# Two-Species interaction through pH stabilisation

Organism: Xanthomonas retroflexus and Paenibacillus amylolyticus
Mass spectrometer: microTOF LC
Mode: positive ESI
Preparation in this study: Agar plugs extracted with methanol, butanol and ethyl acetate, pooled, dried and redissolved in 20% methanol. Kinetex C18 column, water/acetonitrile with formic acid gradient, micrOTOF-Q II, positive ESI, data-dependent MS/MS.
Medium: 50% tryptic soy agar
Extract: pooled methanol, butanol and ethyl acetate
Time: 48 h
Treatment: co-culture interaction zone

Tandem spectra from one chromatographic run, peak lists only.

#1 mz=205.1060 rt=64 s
91.0594 10
115.0598 57
116.0646 7
117.0651 37
118.0706 100
119.0729 8
127.0627 3
130.0702 26
131.0735 4
132.0851 26
142.0713 30
143.0771 69
144.0843 33
145.0886 7
146.0651 55
147.0675 7
155.0688 3
159.0953 12
160.0853 4
170.0654 15
171.0682 3
188.0747 10

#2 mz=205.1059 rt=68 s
91.0581 12
105.0736 2
115.0597 57
116.0628 8
117.0648 34
118.0710 100
119.0739 11
127.0569 3
128.0584 2
130.0706 20
131.0745 4
132.0852 18
133.0910 2
140.0562 2
141.0612 2
142.0703 23
143.0772 64
144.0842 28
145.0867 4
146.0646 46
147.0663 6
155.0651 4
158.0901 1
159.0958 11
160.0876 1
170.0647 15
171.0668 2
188.0766 5

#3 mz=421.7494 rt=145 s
120.0851 6
171.0825 6
183.1531 11
211.1474 100
212.1493 19
213.1294 15
300.1241 5

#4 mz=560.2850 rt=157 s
115.0898 3
120.0858 9
127.0928 3
141.1070 15
143.0881 4
155.0834 3
169.1022 18
171.0824 5
189.0915 5
201.1257 3
217.1385 8
245.1194 100
246.1209 13
298.1604 6
316.1661 6
392.1844 5

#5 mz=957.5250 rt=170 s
115.0920 6
181.1012 2
183.1537 4
198.1287 4
209.0971 5
217.1243 13
226.1241 23
227.1267 2
296.1666 2
306.1523 2
314.1760 100
315.1781 13
316.1816 2
323.1772 8
391.2378 2
406.2116 8
407.2165 2
408.2633 4
434.2066 28
435.2082 6
436.2564 9
437.2609 2
524.3118 5
531.2596 8
532.2620 3
616.3486 4
617.3466 2
644.3414 3

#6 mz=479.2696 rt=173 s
115.0913 15
155.0903 5
181.1013 45
182.1051 7
183.1525 19
198.1272 26
199.1176 9
209.0962 55
210.0969 13
211.1509 7
217.1221 100
218.1246 11
226.1229 87
227.1222 7
245.1310 5
260.1366 5
278.1526 5
296.1667 15
305.1662 6
306.1453 16
314.1738 60
315.1761 11
323.1718 24
324.1750 6
406.2092 13
408.2594 8
434.2065 7
436.2601 11

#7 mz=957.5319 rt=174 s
115.0918 5
181.0992 2
183.1520 3
198.1297 5
209.0935 6
217.1229 15
226.1236 19
227.1234 2
278.1556 3
306.1494 3
314.1737 100
315.1761 15
316.1782 2
323.1724 8
391.2375 2
406.2101 8
408.2588 4
434.2030 29
435.2083 6
436.2552 10
437.2563 2
524.3054 6
531.2554 11
532.2546 3
616.3403 6
617.3470 2
644.3364 4
645.3409 2

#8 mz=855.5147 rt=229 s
169.1379 5
171.1230 3
197.1325 7
199.1151 7
263.1441 27
264.1466 3
280.1713 5
296.2014 9
297.2023 2
298.1793 26
299.1800 5
300.1939 3
360.1943 100
361.1975 18
362.2031 3
369.2490 8
370.2579 3
379.2345 3
395.2659 5
397.2460 44
398.2491 9
459.2568 6
468.3187 6
469.3160 2
478.3036 5
494.2975 2
496.3134 26
497.3138 8

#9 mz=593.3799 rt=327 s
110.0771 83
166.1021 43
184.2094 40
193.1126 18
194.1016 20
209.1936 18
211.1230 21
221.1084 41
238.1348 22
239.1184 60
249.1018 33
256.1448 21
267.1122 100
285.2587 37
309.1228 19
309.2585 19
327.2680 47
338.2336 21
372.2868 18
464.3243 13
492.3146 30
520.3135 12
547.3623 22
548.3552 15
565.3705 43
566.3700 15
575.3547 47
576.3564 19

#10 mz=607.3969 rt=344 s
110.0773 93
166.1009 41
176.0857 16
193.1124 23
194.1011 24
198.2264 46
211.1241 27
221.1082 47
238.1341 16
239.1185 75
249.1022 35
256.1438 23
267.1118 100
268.1151 17
299.2724 40
309.1210 22
323.2737 21
341.2823 47
352.2500 19
386.3035 30
478.3366 15
506.3337 20
534.3285 19
561.3770 20
579.3863 45
580.3882 18
589.3715 52
590.3730 21

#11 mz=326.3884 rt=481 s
184.2113 12
186.2258 100
187.2353 11

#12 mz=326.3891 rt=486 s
184.2117 11
186.2263 100
187.2277 17
